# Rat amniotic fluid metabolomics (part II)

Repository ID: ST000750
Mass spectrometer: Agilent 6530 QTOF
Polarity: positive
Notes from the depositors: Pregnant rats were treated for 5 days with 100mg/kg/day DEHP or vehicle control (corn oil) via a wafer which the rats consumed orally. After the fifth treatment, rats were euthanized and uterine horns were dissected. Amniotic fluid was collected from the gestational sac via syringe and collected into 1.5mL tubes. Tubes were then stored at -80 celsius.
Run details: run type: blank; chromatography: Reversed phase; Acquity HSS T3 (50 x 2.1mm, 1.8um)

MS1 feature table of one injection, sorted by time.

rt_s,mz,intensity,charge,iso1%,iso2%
1350,413.275,6.6e3,-,-,-
1350,321.239,4.6e3,-,-,-
1350,361.158,4.4e3,-,-,-
1350,798.532,1.2e4,1,55,-
1350,323.201,1.2e4,-,-,-
1350,501.834,9.5e3,-,-,-
1350,432.772,9.3e3,-,-,-
1350,690.433,8.9e3,1,51,-
1350,433.287,8.8e3,2,37,-
1350,440.313,8.5e3,-,-,-
1350,477.343,8.4e3,-,-,-
1350,636.424,8.2e3,-,-,-
1350,333.154,7.7e3,-,-,-
1350,301.207,6.1e3,-,-,-
1350,321.174,4.4e3,-,-,-
1350,456.801,4.4e3,-,-,-
1350,339.155,4.4e3,-,-,-
1350,444.778,4.1e3,-,-,-
1350,658.409,4.0e3,-,-,-
1350,557.854,3.8e3,-,-,-
1350,150.088,3.8e3,-,-,-
1350,645.432,3.8e3,-,-,-
1350,445.296,3.7e3,-,-,-
1351,435.312,1.1e4,1,32,-
1351,520.342,9.3e3,-,-,-
1351,534.840,7.1e3,-,-,-
1351,269.644,6.8e3,2,29,-
1351,261.215,6.0e3,-,-,-
1351,566.322,5.7e3,-,-,-
1351,567.338,5.1e3,-,-,-
1351,449.330,4.7e3,-,-,-
1351,349.271,4.4e3,-,-,-
1351,649.447,4.2e3,-,-,-
1351,554.346,4.1e3,-,-,-
1351,579.402,4.1e3,-,-,-
1351,424.786,3.8e3,-,-,-
1351,354.409,1.1e4,-,-,-
1351,555.364,1.0e4,1,46,-
1351,558.370,8.8e3,-,-,-
1351,378.328,6.8e3,-,-,-
1351,223.168,6.5e3,-,-,-
1351,179.606,6.0e3,-,-,-
1351,647.436,4.8e3,-,-,-
1351,302.649,4.7e3,-,-,-
1351,283.262,4.6e3,-,-,-
1351,437.323,4.5e3,-,-,-
1352,475.340,2.1e4,-,-,-
1352,557.375,2.1e4,-,-,-
1352,305.245,1.6e4,1,21,17
1352,167.013,1.5e4,-,-,-
1352,467.369,1.2e4,-,-,-
1352,666.434,1.1e4,1,42,-
1352,688.417,9.3e3,1,49,-
1352,479.342,8.4e3,-,-,-
1352,577.392,8.1e3,1,44,-
1352,575.383,7.3e3,-,-,-
1352,352.694,6.5e3,-,-,-
1352,631.445,4.7e3,-,-,-
1352,447.334,4.5e3,-,-,-
1352,158.012,3.7e3,-,-,-
1352,634.450,3.7e3,-,-,-
1352,272.659,9.8e3,-,-,-
1353,464.316,2.5e4,-,-,-
1353,420.773,2.4e4,1,21,-
1353,337.266,1.9e4,1,23,-
1353,528.343,1.7e4,-,-,-
1353,355.279,7.9e3,-,-,-
1353,251.635,7.3e3,-,-,-
1353,514.840,6.2e3,-,-,-
1353,331.226,6.2e3,-,-,-
1353,359.256,5.9e3,-,-,-
1353,540.853,5.2e3,-,-,-
1353,419.311,4.3e3,-,-,-
1353,529.341,1.5e4,-,-,-
1353,417.297,9.2e3,1,34,-
1353,290.649,8.9e3,2,38,-
1353,441.303,8.1e3,1,36,-
1353,240.100,5.6e3,-,-,-
1353,477.807,5.4e3,-,-,-
1353,526.842,5.3e3,-,-,-
1353,478.323,5.0e3,-,-,-
1353,387.764,4.4e3,-,-,-
1353,939.640,3.9e3,1,87,-
1354,816.538,2.6e4,1,51,17
1354,311.155,2.5e4,-,-,-
1354,805.019,1.6e4,2,88,-
1354,399.307,1.3e4,-,-,-
1354,608.325,1.2e4,1,39,-
1354,558.362,1.1e4,-,-,-
1354,598.301,8.2e3,-,-,-
1354,681.442,7.5e3,2,74,-
1354,513.828,7.1e3,-,-,-
1354,610.574,7.1e3,1,44,-
1354,522.832,7.0e3,-,-,-
1354,549.858,6.2e3,1,47,-
1354,536.851,5.6e3,-,-,-
1354,544.845,4.5e3,-,-,-
1354,775.505,4.3e3,1,73,-
1354,998.692,4.0e3,-,-,-
1354,287.664,3.9e3,-,-,-
1354,490.813,3.8e3,-,-,-
1354,478.813,3.7e3,-,-,-
1354,443.328,2.2e4,1,28,-
1354,339.187,1.3e4,-,-,-
1354,554.854,1.1e4,2,107,-
1354,255.231,9.0e3,-,-,-
1354,313.149,8.4e3,-,-,-
1354,167.607,7.7e3,-,-,-
1354,476.344,7.0e3,-,-,-
1354,299.197,6.7e3,-,-,-
1354,336.184,6.3e3,-,-,-
1354,350.177,6.2e3,-,-,-
1354,622.392,5.3e3,-,-,-
1354,839.566,5.3e3,-,-,-
1354,297.175,3.7e3,-,-,-
1355,360.710,1.3e4,2,44,-
1355,494.362,1.1e4,1,47,-
1355,344.696,6.0e3,-,-,-
1355,57.070,4.8e3,-,-,-
1355,336.254,4.6e3,-,-,-
1355,295.190,4.4e3,-,-,-
1355,528.849,4.1e3,-,-,-
1355,329.246,4.0e3,-,-,-
1355,672.420,1.7e4,1,47,17
1355,636.590,1.6e4,1,42,-
1355,400.778,1.4e4,2,60,-
1355,619.437,1.3e4,-,-,-
1355,535.847,1.0e4,-,-,-
1355,413.305,8.6e3,-,-,-
1355,481.349,8.3e3,-,-,-
1355,800.540,5.8e3,-,-,-
1355,274.666,4.5e3,-,-,-
1355,578.397,3.8e3,-,-,-
1356,517.379,1.5e4,-,-,-
1356,321.240,8.2e3,-,-,-
1356,707.486,7.6e3,1,47,-
1356,527.850,6.9e3,-,-,-
1356,466.332,6.0e3,-,-,-
1356,522.596,5.8e3,1,44,-
1356,520.352,5.7e3,-,-,-
1356,751.515,4.8e3,-,-,-
1356,579.404,4.6e3,-,-,-
1356,431.295,4.5e3,-,-,-
1356,682.410,4.2e3,-,-,-
1356,499.336,4.1e3,-,-,-
1356,479.340,3.8e3,-,-,-
1356,419.755,3.7e3,-,-,-
1356,305.260,1.6e4,-,-,-
1356,493.367,1.6e4,-,-,-
1356,287.236,1.5e4,-,-,-
1356,185.119,1.3e4,-,-,-
1356,633.465,1.0e4,1,45,-
1356,286.229,1.0e4,-,-,-
1356,662.605,9.7e3,1,54,-
1356,501.356,7.7e3,-,-,-
1356,381.211,7.5e3,-,-,-
1356,160.617,6.7e3,-,-,-
1356,438.801,6.4e3,-,-,-
1356,631.448,6.4e3,1,52,-
1356,477.348,6.3e3,-,-,-
1356,429.306,6.1e3,1,38,-
1356,473.341,6.0e3,-,-,-
1356,205.633,5.7e3,-,-,-
1356,629.434,5.5e3,1,48,-
1356,95.086,5.2e3,-,-,-
1356,446.801,5.0e3,-,-,-
1356,447.320,4.7e3,-,-,-
1356,439.310,4.6e3,-,-,-
1356,366.237,4.5e3,-,-,-
1356,365.265,4.1e3,-,-,-
1356,593.367,3.7e3,-,-,-
1357,145.954,1.8e4,-,-,-
1357,463.338,1.8e4,-,-,-
1357,99.969,1.8e4,-,-,-
1357,186.981,1.6e4,1,11,16
1357,168.983,1.1e4,-,-,-
1357,551.363,8.6e3,-,-,-
1357,403.285,7.7e3,-,-,-
1357,101.965,6.7e3,-,-,-
1357,638.403,6.4e3,-,-,-
1357,539.377,5.2e3,-,-,-
1357,206.632,4.6e3,-,-,-
1357,174.958,3.8e3,-,-,-
1357,540.498,2.2e4,1,43,-
1357,455.313,7.3e3,-,-,-
1357,142.991,6.0e3,-,-,-
1358,608.324,2.3e4,-,-,-
1358,260.641,8.5e3,-,-,-
1358,797.527,6.6e3,2,65,-
1358,422.302,6.4e3,2,54,-
1358,447.799,4.1e3,-,-,-
1358,311.162,2.4e4,2,36,-
1358,554.333,1.9e4,-,-,-
1358,544.848,1.6e4,-,-,-
1358,291.648,1.4e4,2,33,-
1358,312.161,1.2e4,2,36,-
1358,522.823,9.4e3,-,-,-
1358,289.650,6.3e3,-,-,-
1358,626.298,6.3e3,-,-,-
1359,814.011,1.7e4,2,88,-
1360,784.000,1.0e4,2,92,-
1360,813.013,4.8e3,2,73,-
1360,808.031,1.5e4,2,94,-
1360,545.841,4.9e3,-,-,-
1361,329.248,2.8e4,1,26,-
1361,664.623,6.3e3,1,55,-
1361,890.557,6.3e3,-,-,-
1361,385.169,6.2e3,-,-,-
1361,619.294,6.1e3,1,52,-
1361,550.629,5.7e3,-,-,-
1361,968.640,4.4e3,-,-,-
1361,535.852,4.2e3,-,-,-
1361,980.642,4.0e3,-,-,-
1361,361.170,2.0e4,-,-,-
1361,367.196,1.5e4,-,-,-
1361,537.866,1.2e4,-,-,-
1361,866.558,1.1e4,1,63,-
1361,172.101,7.2e3,-,-,-
1361,514.843,6.3e3,-,-,-
1361,706.456,5.4e3,-,-,-
1361,549.862,5.2e3,-,-,-
1361,541.865,4.9e3,-,-,-
1361,501.840,4.3e3,-,-,-
1361,491.825,4.2e3,-,-,-
1361,540.864,3.8e3,-,-,-
1361,548.829,3.7e3,-,-,-
1362,623.435,2.7e4,1,44,-
1362,357.301,8.0e3,-,-,-
1362,694.458,6.7e3,1,66,-
1362,283.275,6.1e3,-,-,-
1362,860.538,5.1e3,1,64,64
1362,872.570,5.0e3,-,-,-
1362,503.824,4.9e3,-,-,-
1362,677.460,4.7e3,-,-,-
1362,198.127,4.5e3,-,-,-
1362,409.328,4.2e3,-,-,-
1362,299.257,4.1e3,-,-,-
1362,986.697,4.0e3,1,64,-
1362,714.439,3.8e3,-,-,-
1362,696.438,3.8e3,-,-,-
1362,831.551,3.6e3,-,-,-
1362,496.356,2.3e4,1,37,11
1362,530.366,2.2e4,-,-,-
1362,385.276,1.6e4,1,26,-
1362,675.486,1.5e4,-,-,-
1362,263.237,1.2e4,-,-,-
1362,285.222,1.1e4,-,-,-
1362,363.292,1.1e4,-,-,-
1362,848.574,1.0e4,1,62,-
1362,267.268,9.0e3,-,-,-
1362,648.443,5.7e3,-,-,-
1362,550.871,5.6e3,1,40,-
1362,730.463,5.4e3,1,52,-
1362,419.316,5.2e3,-,-,-
1362,688.438,4.9e3,-,-,-
1362,693.460,4.8e3,-,-,-
1362,716.454,4.3e3,1,66,-
1362,606.313,3.7e3,-,-,-
1362,846.554,3.7e3,-,-,-
1363,534.388,2.8e4,-,-,-
1363,531.365,2.7e4,1,43,-
1363,519.384,2.1e4,-,-,-
1363,605.437,1.3e4,-,-,-
1363,529.347,1.2e4,-,-,-
1363,501.364,1.2e4,-,-,-
1363,504.339,1.1e4,-,-,-
1363,475.346,1.1e4,1,38,-
1363,362.192,1.0e4,-,-,-
1363,603.424,8.9e3,-,-,-
1363,376.172,8.3e3,-,-,-
1363,321.212,8.2e3,-,-,-
1363,303.222,7.7e3,-,-,-
1363,520.375,7.3e3,-,-,-
1363,429.306,7.2e3,1,33,-
1363,502.358,6.3e3,-,-,-
1363,361.220,5.6e3,-,-,-
1363,495.388,5.0e3,-,-,-
1363,330.165,4.8e3,-,-,-
1363,593.404,4.2e3,-,-,-
1363,853.549,4.1e3,-,-,-
1363,610.416,4.0e3,-,-,-
1363,571.383,3.9e3,-,-,-
1363,417.307,3.9e3,-,-,-
1363,507.364,2.2e4,-,-,-
1363,325.213,2.1e4,-,-,-
1363,575.399,1.8e4,-,-,-
1363,443.315,1.7e4,1,31,-
1363,505.348,1.5e4,-,-,-
1363,434.790,1.4e4,-,-,-
1363,435.305,1.2e4,-,-,-
1363,304.259,1.1e4,-,-,-
1363,516.370,1.1e4,-,-,-
1363,335.167,9.7e3,1,24,-
1363,621.421,9.2e3,-,-,-
1363,619.466,7.3e3,-,-,-
1363,323.195,6.8e3,-,-,-
1363,462.343,6.5e3,-,-,-
1363,341.164,6.4e3,-,-,-
1363,645.432,6.2e3,-,-,-
1363,553.378,5.7e3,-,-,-
1363,326.225,5.6e3,-,-,-
1363,704.449,5.5e3,-,-,-
1363,868.554,5.3e3,1,61,81
1363,648.436,4.7e3,-,-,-
1363,918.623,4.5e3,-,-,-
1363,604.419,4.4e3,-,-,-
1363,433.326,4.3e3,-,-,-
1363,569.386,4.3e3,-,-,-
1363,609.426,3.9e3,-,-,-
1363,580.875,3.8e3,-,-,-
1364,180.614,1.9e4,2,24,-
1364,360.222,1.7e4,-,-,-
1364,294.671,1.0e4,-,-,-
1364,636.478,6.4e3,-,-,-
1364,499.349,5.8e3,-,-,-
1364,650.446,4.8e3,-,-,-
1364,160.101,2.5e4,2,22,-
1364,651.448,5.0e3,1,50,-
1364,706.465,4.7e3,-,-,-
1364,181.119,4.3e3,-,-,-
1365,369.296,1.0e4,-,-,-
1365,483.297,6.4e3,-,-,-
1365,335.253,5.3e3,-,-,-
1365,486.351,4.6e3,-,-,-
1365,445.330,2.2e4,1,31,-
1365,307.197,1.8e4,1,23,-
1365,413.324,1.5e4,-,-,-
1365,366.198,9.1e3,-,-,-
1365,721.505,7.5e3,-,-,-
1365,348.223,6.1e3,-,-,-
1365,520.382,5.3e3,-,-,-
1365,421.329,5.1e3,-,-,-
1365,809.559,4.5e3,1,62,-
1365,853.570,4.1e3,-,-,-
1366,501.375,1.9e4,1,34,-
1366,590.434,8.3e3,-,-,-
1366,186.981,1.7e4,-,-,-
1366,250.179,1.4e4,-,-,-
1366,221.175,1.3e4,-,-,-
1366,101.965,6.6e3,-,-,-
1366,142.991,5.3e3,-,-,-
1366,222.181,4.5e3,-,-,-
1366,213.640,4.4e3,-,-,-
1367,369.211,2.6e4,1,25,-
1367,423.346,1.6e4,-,-,-
1367,242.212,1.5e4,-,-,-
1367,252.643,1.4e4,-,-,-
1367,185.109,8.7e3,-,-,-
1367,273.667,7.8e3,-,-,-
1367,253.152,5.0e3,-,-,-
1367,331.263,2.1e4,1,24,-
1367,145.955,1.9e4,-,-,-
1367,99.969,1.7e4,-,-,-
1367,140.995,1.5e4,-,-,-
1367,167.013,1.4e4,-,-,-
1367,544.403,1.4e4,-,-,-
1367,387.183,9.2e3,-,-,-
1367,116.986,6.7e3,-,-,-
1367,664.456,5.8e3,1,65,-
1367,129.979,4.8e3,-,-,-
1368,694.465,7.0e3,1,48,-
1368,290.200,6.3e3,-,-,-
1368,598.369,5.3e3,-,-,-
1368,141.962,5.0e3,-,-,-
1368,158.012,3.6e3,-,-,-
1368,288.673,5.6e3,-,-,-
1369,223.169,1.9e4,-,-,-
1369,595.365,1.1e4,1,41,-
1369,716.454,7.0e3,1,54,-
1369,393.329,6.8e3,-,-,-
1369,931.642,5.4e3,1,69,-
1369,558.900,5.1e3,-,-,-
1369,833.598,4.5e3,-,-,-
1369,169.116,4.4e3,-,-,-
1369,385.237,3.8e3,-,-,-
1369,933.670,3.6e3,-,-,-
1369,631.448,2.5e4,-,-,-
1369,583.394,2.0e4,-,-,-
1369,464.375,1.9e4,-,-,-
1369,530.360,1.5e4,-,-,-
1369,465.373,1.2e4,-,-,-
1369,752.455,7.6e3,-,-,-
1369,571.424,7.0e3,-,-,-
1369,529.356,5.8e3,-,-,-
1369,602.433,5.4e3,-,-,-
1369,730.472,4.5e3,-,-,-
1369,455.332,4.2e3,-,-,-
1369,429.329,4.1e3,-,-,-
1369,340.214,4.0e3,-,-,-
1369,383.217,3.7e3,-,-,-
1369,570.424,3.6e3,-,-,-
1370,503.375,2.7e4,-,-,-
1370,585.410,2.0e4,1,41,-
1370,345.211,2.0e4,1,21,-
1370,301.212,2.0e4,1,18,-
1370,341.201,1.7e4,1,25,-
1370,496.344,1.6e4,1,39,-
1370,379.224,1.6e4,-,-,-
1370,629.435,1.6e4,1,45,-
1370,573.419,1.4e4,1,50,-
